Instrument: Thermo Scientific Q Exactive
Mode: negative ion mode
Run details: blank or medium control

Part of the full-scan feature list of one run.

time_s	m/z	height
978	674.781	6.7e4
978	179.050	3.8e4
978	87.009	1.0e5
978	652.799	7.9e4
978	306.076	6.8e4
978	92.034	3.9e4
978	336.887	3.7e5
978	198.917	3.7e5
978	89.024	3.4e5
978	178.897	4.4e4
979	92.975	1.8e5
979	94.972	8.4e4
979	191.103	6.1e4
979	196.950	5.5e4
979	576.804	1.7e5
979	113.024	5.8e4
979	99.008	5.0e4
980	74.024	3.7e4
980	119.035	1.3e5
981	115.040	4.3e5
981	80.963	1.2e5
981	103.003	4.0e4
982	456.846	2.1e5
982	119.035	1.2e5
982	98.974	3.4e5
982	190.936	5.8e4
983	554.823	1.3e5
983	232.902	4.3e4
983	134.047	4.0e5
983	158.925	1.4e5
984	140.965	3.3e5
984	191.105	5.3e4
984	434.863	2.1e5
984	132.946	4.5e4
984	88.004	4.3e4
985	292.923	3.9e5
985	89.024	3.1e5
985	532.840	1.4e5
986	78.936	2.1e5
986	97.973	7.1e4
986	190.934	5.8e4
987	140.964	3.4e5
987	191.104	5.7e4
987	141.070	4.0e5
987	78.981	2.1e5
987	88.988	6.8e4
988	238.981	9.8e4
989	412.882	2.7e5
989	78.982	1.5e5
989	191.106	3.7e4
989	101.024	2.0e5
989	78.936	2.0e5
990	140.964	3.6e5
990	76.970	1.3e5
990	119.035	1.0e5
991	106.041	5.3e4
992	141.069	3.5e5
992	78.981	1.9e5
992	178.960	7.1e4
992	326.110	5.6e4
993	141.071	3.0e5
993	78.937	1.9e5
993	630.817	6.8e4
993	510.858	6.7e4
993	74.024	3.6e4
994	141.069	3.3e5
994	78.981	1.8e5
994	390.900	4.8e4
995	96.937	1.1e5
995	140.964	3.4e5
998	140.962	3.2e5
998	78.936	1.7e5
998	119.035	1.1e5
1000	141.071	3.0e5
1000	78.981	1.6e5
1000	155.062	3.6e4
1000	101.024	1.9e5
1001	178.884	2.4e5
1001	194.900	8.9e4
1001	134.894	2.6e5
1001	76.970	1.4e5
1001	190.937	4.2e4
1002	129.055	1.8e5
1003	76.970	1.4e5
1004	122.024	4.0e4
1004	105.038	3.6e4
1005	119.035	1.1e5
1005	97.001	1.4e5
1005	96.938	4.1e5
1005	78.936	1.4e5
1005	226.830	9.0e4
1005	190.934	4.8e4
1006	221.066	4.3e4
1007	78.982	1.1e5
1007	96.939	4.2e5
1007	191.106	3.6e4
1007	122.024	4.0e4
1008	78.981	1.4e5
1008	116.035	4.7e4
1008	97.001	3.7e5
1009	140.964	2.7e5
1009	96.938	4.0e5
1009	122.024	4.6e4
1009	154.939	4.4e4
1009	96.999	3.6e5
1009	130.087	1.6e5
1011	119.035	1.0e5
1011	96.938	3.7e5
1012	76.970	1.6e5
1012	134.894	2.1e5
1014	250.144	3.8e4
1014	155.064	4.1e4
1014	97.000	3.5e5
1014	140.962	1.8e5
1014	76.970	1.7e5
1016	122.024	3.8e4
1017	78.937	1.2e5
1017	191.106	5.6e4
1017	154.947	9.6e4
1017	103.040	7.5e4
1018	96.939	3.2e5
1018	127.001	1.1e5
1018	76.970	1.8e5
1019	96.938	1.5e5
1020	141.070	2.3e5
1020	155.063	4.5e4
1020	97.000	3.2e5
1020	78.981	1.1e5
1020	191.103	6.6e4
1020	516.812	4.4e4
1022	141.071	2.2e5
1022	134.894	1.8e5
1022	191.106	5.8e4
1023	141.069	1.9e5
1024	96.938	2.9e5
1024	191.102	6.6e4
1024	155.062	4.6e4
1024	78.981	9.2e4
1024	122.024	3.9e4
1025	96.939	3.1e5
1025	140.964	2.3e5
1025	78.936	1.1e5
1025	119.035	9.9e4
1025	190.936	7.5e4
1025	154.940	4.9e4
1025	209.154	4.1e4
1026	101.024	1.9e5
1026	76.970	1.7e5
1027	154.947	1.1e5
1028	96.938	2.5e5
1029	221.066	4.2e4
1029	97.000	2.8e5
1029	141.070	2.1e5
1029	78.981	9.6e4
1031	140.962	2.1e5
1031	96.999	2.3e5
1031	97.000	2.7e5
1031	191.106	7.1e4
1031	155.065	4.5e4
1032	141.072	1.1e5
1032	96.939	2.8e5
1032	140.963	2.1e5
1032	78.936	9.7e4
1032	190.934	7.5e4
1033	119.035	1.0e5
1033	97.000	2.8e5
1033	76.970	1.8e5
1033	78.981	9.4e4
1033	140.965	8.9e4
1033	173.957	3.6e4
1035	115.076	1.6e5
1036	97.000	2.4e5
1036	141.071	1.8e5
1036	96.940	1.8e5
1036	78.982	6.2e4
1036	191.106	5.0e4
1036	154.947	1.3e5
1037	96.939	2.7e5
1037	190.935	8.0e4
1037	154.939	5.0e4
1037	126.859	3.7e4
1037	156.005	1.0e5
1038	134.894	2.0e5
1038	146.966	1.4e5
1038	97.000	2.7e5
1038	141.070	2.0e5
1038	120.016	1.2e5
1038	191.104	8.0e4
1038	155.063	5.0e4
1038	122.024	4.2e4
1039	294.179	1.2e5
1040	141.071	2.0e5
1040	155.064	4.9e4
1041	97.000	2.6e5
1041	78.981	8.6e4
1041	193.910	6.2e4
1041	356.171	3.8e4
1042	96.938	2.6e5
1042	140.964	2.0e5
1042	78.937	8.8e4
1042	190.935	8.1e4
1042	126.859	3.9e4
1042	192.911	1.4e5
1043	272.883	4.1e5
1043	172.957	3.1e5
1043	96.999	2.5e5
1043	141.069	1.9e5
1043	350.860	5.8e4
1043	378.847	3.7e4
1044	140.964	1.8e5
1044	273.883	9.3e4
1044	191.106	5.4e4
1044	134.894	2.1e5
1044	129.055	1.9e5
1044	95.980	1.2e5
1044	78.936	8.6e4
1045	196.910	4.1e4
1045	155.063	4.9e4
1046	141.070	1.9e5
1046	313.931	6.2e4
1046	195.905	3.9e5
1046	154.947	1.3e5
1046	278.000	1.1e5
1046	181.947	8.7e4
1046	235.953	3.3e5
1046	314.930	7.4e4
1046	342.917	3.9e4
1047	140.964	1.8e5
1047	78.937	8.4e4
1047	190.937	8.3e4
1047	154.941	4.8e4
1047	126.860	3.6e4
1047	119.035	1.1e5
1047	166.014	3.8e4
1047	161.913	3.7e4
1048	247.989	4.4e4
1049	154.947	1.3e5
1049	97.000	2.5e5
1049	196.902	9.6e4
1049	126.950	3.8e4
1050	78.981	8.4e4
1050	101.024	1.7e5
1051	237.952	6.8e4
1051	156.001	2.2e5
1051	87.009	1.2e5
1052	300.870	7.5e4
1052	101.060	1.7e5
1052	156.998	1.5e5
1052	140.962	1.4e5
1053	200.023	4.5e4
1053	396.853	4.8e4
1053	97.001	1.9e5
1054	190.933	6.8e4
1055	191.104	8.7e4
1055	232.979	6.6e4
1055	196.994	1.1e5
1055	76.970	2.0e5
1056	96.939	2.6e5
1056	140.963	1.7e5
1056	78.936	8.4e4
1056	191.106	6.4e4
1056	126.859	3.9e4
1056	190.935	9.1e4
1056	154.939	5.2e4
1057	97.000	2.4e5
1057	154.947	1.4e5
1059	141.070	1.7e5
1059	274.880	4.6e4
1060	89.024	3.5e5
1060	154.947	1.2e5
1060	147.030	6.0e4
1060	139.023	3.9e4
1061	154.947	1.3e5
1061	145.098	4.6e4
1062	235.181	3.8e4
1062	141.071	1.5e5
1062	140.964	1.6e5
1062	190.937	9.2e4
1062	78.937	8.2e4
1062	78.982	7.0e4
1063	97.000	2.4e5
1063	141.070	1.6e5
1064	154.947	1.3e5
1065	96.938	2.4e5
1065	154.941	4.9e4
1065	126.860	3.6e4
1066	178.884	1.8e5
1066	122.024	4.4e4
1066	97.000	2.5e5
1066	294.993	9.2e4
1066	85.029	7.6e4
1067	154.947	1.2e5
1067	78.982	7.6e4
1067	194.030	7.3e4
1067	155.064	4.3e4
1068	141.071	1.3e5
1068	191.106	7.7e4
1068	96.939	2.4e5
1068	129.019	6.5e4
1068	476.819	4.0e4
1069	97.000	2.6e5
1069	141.070	1.5e5
1069	191.103	9.5e4
1069	78.981	8.7e4
1070	352.849	8.3e4
1070	96.938	2.2e5
1070	140.962	1.5e5
1070	173.009	6.9e4
1071	154.947	1.2e5
1071	356.861	6.6e4
1071	276.895	5.6e4
1071	193.026	5.2e4
1071	348.912	5.0e4
1072	203.023	1.9e5
1072	334.879	6.6e4
1072	258.950	5.7e4
1072	372.970	4.8e4
1073	275.872	5.3e4
1073	176.943	5.0e4
1073	112.012	4.4e4
1073	157.005	6.1e4
1073	454.838	5.4e4
1074	330.901	9.3e4
1074	312.891	8.5e4
1074	202.026	1.5e5
1074	278.949	8.8e4
1074	116.983	4.6e4
1074	96.939	2.6e5
1074	101.024	1.9e5
1074	234.913	1.8e5
1074	175.946	7.1e4
1074	246.950	4.3e4
1075	236.992	6.8e4
1075	252.924	2.8e5
1075	159.965	1.9e5
1075	154.947	1.2e5
1075	198.893	5.3e4
1075	337.040	4.0e4
1076	198.983	2.5e5
1076	190.934	9.7e4
1076	78.936	9.1e4
1076	154.939	4.7e4
1076	178.884	2.4e5
1076	314.880	1.4e5
1077	140.964	1.4e5
